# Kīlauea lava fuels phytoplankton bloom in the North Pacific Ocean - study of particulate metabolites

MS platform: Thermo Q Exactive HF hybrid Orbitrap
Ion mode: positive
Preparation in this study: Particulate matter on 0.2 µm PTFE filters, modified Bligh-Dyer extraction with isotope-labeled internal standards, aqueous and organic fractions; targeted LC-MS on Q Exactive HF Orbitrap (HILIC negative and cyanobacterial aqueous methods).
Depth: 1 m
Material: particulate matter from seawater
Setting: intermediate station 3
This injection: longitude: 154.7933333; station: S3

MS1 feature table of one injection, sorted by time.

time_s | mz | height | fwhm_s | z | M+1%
466 | 209.0769 | 1.1e5 | 6 | - | -
466 | 122.5386 | 3.6e4 | 2 | - | -
466 | 188.5635 | 3.2e5 | 5 | - | -
466 | 196.0481 | 3.1e5 | 9 | 2 | 20
466 | 274.0898 | 7.2e4 | 5 | 2 | 34
466 | 111.5213 | 4.9e4 | 7 | - | -
466 | 101.7687 | 3.7e4 | 4 | - | -
466 | 320.0572 | 3.6e4 | 4 | - | -
466 | 189.0598 | 1.2e5 | 5 | - | -
466 | 167.5485 | 1.0e5 | 7 | - | -
466 | 380.0954 | 8.1e4 | 6 | - | -
466 | 176.5539 | 5.7e4 | 3 | - | -
466 | 190.0583 | 5.1e4 | 5 | - | -
467 | 218.1572 | 4.7e4 | 64 | - | -
467 | 147.0078 | 3.5e4 | 114 | - | -
468 | 111.0921 | 8.3e4 | 2 | - | -
468 | 144.9696 | 3.5e4 | 8 | - | -
468 | 222.5937 | 5.0e4 | 4 | - | -
468 | 122.5566 | 4.1e4 | 3 | - | -
469 | 102.0918 | 8.4e4 | 17 | - | -
469 | 95.0497 | 2.8e5 | 29 | - | -
469 | 113.0601 | 6.3e4 | 5 | - | -
469 | 357.1686 | 5.1e4 | 3 | - | -
469 | 156.9907 | 1.9e5 | 10 | - | -
469 | 309.1310 | 1.1e5 | 3 | - | -
469 | 304.1757 | 7.2e4 | 3 | - | -
469 | 197.0201 | 4.9e4 | 6 | - | -
470 | 276.0150 | 5.2e4 | 6 | - | -
470 | 195.1018 | 5.1e4 | 28 | - | -
470 | 111.0206 | 5.3e5 | 7 | - | -
470 | 290.2691 | 5.1e4 | 10 | - | -
470 | 103.0376 | 1.0e5 | 295 | - | -
470 | 482.2752 | 3.6e4 | 1 | - | -
470 | 132.0353 | 3.5e4 | 48 | - | -
471 | 141.9835 | 4.3e4 | 8 | - | -
472 | 104.0091 | 4.0e4 | 197 | - | -
473 | 225.0547 | 4.4e4 | 3 | - | -
473 | 262.2379 | 9.6e4 | 12 | - | -
473 | 111.0206 | 4.5e5 | 6 | - | -
474 | 265.1041 | 9.6e4 | 3 | - | -
